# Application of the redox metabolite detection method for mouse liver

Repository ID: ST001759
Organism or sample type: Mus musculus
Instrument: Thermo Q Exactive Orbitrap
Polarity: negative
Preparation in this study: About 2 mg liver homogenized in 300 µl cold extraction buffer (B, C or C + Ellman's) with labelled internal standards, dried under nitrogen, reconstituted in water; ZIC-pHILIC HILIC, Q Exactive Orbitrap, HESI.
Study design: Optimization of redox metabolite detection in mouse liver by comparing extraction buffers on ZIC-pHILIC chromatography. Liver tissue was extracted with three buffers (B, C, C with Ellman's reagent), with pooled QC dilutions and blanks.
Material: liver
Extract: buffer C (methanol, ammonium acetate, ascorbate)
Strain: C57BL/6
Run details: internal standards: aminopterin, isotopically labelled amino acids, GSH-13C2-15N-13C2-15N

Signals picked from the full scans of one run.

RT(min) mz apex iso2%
8.35 166.975 3.8e4 -
8.35 392.052 3.3e4 -
8.35 206.950 3.2e4 -
8.35 223.077 2.2e4 -
8.37 300.040 4.7e4 -
8.37 188.939 4.7e4 -
8.37 114.020 4.1e4 -
8.37 232.094 3.6e4 -
8.37 348.058 3.4e4 -
8.37 204.913 3.1e4 -
8.37 157.051 3.0e4 -
8.37 209.067 2.8e4 -
8.37 142.051 2.7e4 -
8.40 370.070 1.0e5 -
8.40 236.005 1.0e5 -
8.40 116.929 6.1e4 -
8.40 342.075 5.7e4 -
8.40 111.045 3.2e4 -
8.40 125.900 3.0e4 -
8.40 213.002 3.0e4 -
8.40 97.030 2.6e4 -
8.42 347.026 1.2e5 -
8.42 383.047 8.1e4 -
8.42 152.981 4.5e4 -
8.42 194.991 4.2e4 -
8.42 365.037 3.1e4 -
8.42 191.039 2.3e4 -
8.42 96.009 2.2e4 -
8.45 353.073 1.2e5 -
8.45 159.542 3.9e4 -
8.45 368.125 3.6e4 -
8.45 305.052 3.6e4 -
8.45 218.950 2.9e4 -
8.45 396.120 2.3e4 -
8.47 397.116 6.4e4 -
8.47 369.122 1.3e5 -
8.47 141.980 7.7e4 -
8.47 321.096 5.5e4 -
8.47 239.115 5.0e4 -
8.47 378.085 4.4e4 -
